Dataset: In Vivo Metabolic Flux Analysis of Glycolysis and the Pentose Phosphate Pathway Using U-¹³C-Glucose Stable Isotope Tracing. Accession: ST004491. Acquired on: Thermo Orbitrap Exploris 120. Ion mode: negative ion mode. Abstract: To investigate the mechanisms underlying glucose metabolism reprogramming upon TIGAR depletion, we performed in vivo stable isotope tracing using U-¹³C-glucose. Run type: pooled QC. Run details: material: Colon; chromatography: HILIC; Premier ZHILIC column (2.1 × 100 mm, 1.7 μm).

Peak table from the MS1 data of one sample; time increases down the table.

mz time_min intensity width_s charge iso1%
126.031 4.82 5.5e4 4 - -
73.029 4.83 1.7e5 6 - -
114.934 4.83 1.1e5 2 - -
98.949 4.83 7.4e4 18 - -
90.010 4.83 3.2e4 3 - -
105.019 4.83 2.0e4 2 - -
98.025 4.84 2.9e4 5 - -
109.016 4.84 6.7e4 2 - -
101.061 4.84 5.2e4 4 - -
152.996 4.86 6.0e4 3 - -
140.012 4.86 5.4e4 3 - -
158.046 4.86 3.1e4 3 - -
98.025 4.86 2.6e4 2 - -
137.892 4.87 4.8e4 10 - -
87.045 4.87 4.2e4 5 - -
108.032 4.87 4.0e4 3 - -
99.009 4.87 1.4e5 3 - -
111.020 4.88 7.2e4 15 - -
78.959 4.89 1.1e5 2 - -
90.010 4.89 2.9e4 14 - -
73.029 4.90 1.7e5 2 - -
145.014 4.90 1.6e5 3 1 5
104.013 4.90 7.5e4 7 - -
104.035 4.90 3.1e4 8 - -
107.012 4.90 2.0e4 9 - -
87.045 4.91 1.8e5 3 1 4
130.087 4.91 1.5e5 13 - -
109.016 4.91 6.3e4 3 - -
92.013 4.91 4.9e4 7 1 10
135.042 4.91 1.4e5 10 - -
126.031 4.91 5.2e4 10 - -
101.061 4.91 5.1e4 5 - -
112.999 4.91 4.0e4 7 - -
98.025 4.92 3.0e4 4 - -
113.024 4.92 2.0e4 5 - -
116.035 4.93 4.0e4 5 1 6
119.947 4.93 2.5e4 3 - -
151.013 4.93 2.2e4 2 - -
105.019 4.93 1.9e4 2 - -
73.029 4.94 1.7e5 2 - -
112.986 4.94 1.1e5 7 - -
84.991 4.94 1.0e5 4 - -
94.981 4.94 7.5e4 4 - -
80.002 4.94 1.2e5 6 - -
79.018 4.94 3.6e4 8 - -
118.927 4.95 8.0e4 6 1 5
104.013 4.95 7.1e4 6 - -
99.926 4.95 6.8e4 9 - -
114.934 4.96 1.4e5 7 - -
124.007 4.97 9.9e4 10 - -
101.061 4.98 4.9e4 4 - -
154.947 4.98 3.5e4 7 - -
80.917 4.98 6.9e4 7 - -
78.919 4.98 6.7e4 7 - -
112.922 4.98 3.7e4 7 - -
118.927 4.99 7.8e4 2 - -
78.959 4.99 5.4e4 5 - -
119.947 4.99 3.0e4 2 - -
109.016 5.00 6.9e4 4 - -
116.931 5.00 6.4e4 7 - -
108.032 5.00 4.0e4 3 - -
98.025 5.00 3.2e4 5 - -
154.062 5.01 2.4e5 8 1 5
135.895 5.01 1.6e5 13 1 6
73.029 5.02 1.6e5 3 - -
94.981 5.02 8.2e4 5 - -
72.993 5.02 4.1e4 7 - -
104.013 5.03 6.7e4 1 - -
92.013 5.03 3.7e4 2 - -
90.028 5.03 2.9e4 7 - -
143.046 5.05 1.9e4 4 - -
94.981 5.05 7.9e4 4 - -
99.009 5.06 9.5e4 2 - -
95.025 5.06 7.8e4 4 1 5
112.012 5.06 2.2e4 4 1 12
146.046 5.07 7.1e4 3 - -
111.020 5.07 6.8e4 3 - -
98.025 5.07 4.1e4 3 - -
102.056 5.07 3.0e4 7 - -
130.087 5.09 1.4e5 5 - -
99.045 5.09 3.3e4 3 - -
136.892 5.10 2.6e5 3 - -
135.030 5.10 2.0e5 5 - -
74.025 5.10 1.5e5 2 - -
112.986 5.10 1.0e5 3 - -
103.004 5.10 7.1e4 5 1 5
137.892 5.10 3.3e4 3 - -
118.927 5.10 2.7e4 4 - -
143.916 5.10 2.5e4 4 - -
132.030 5.11 2.0e4 3 - -
135.042 5.12 1.7e5 5 - -
80.002 5.12 1.5e5 11 - -
80.963 5.14 1.5e5 3 - -
103.059 5.14 9.6e4 1 - -
135.030 5.15 2.6e5 11 - -
96.960 5.15 5.7e4 7 - -
112.922 5.15 4.6e4 34 - -
100.040 5.15 7.0e4 1 - -
101.061 5.15 6.3e4 16 - -
131.024 5.15 6.0e4 9 - -
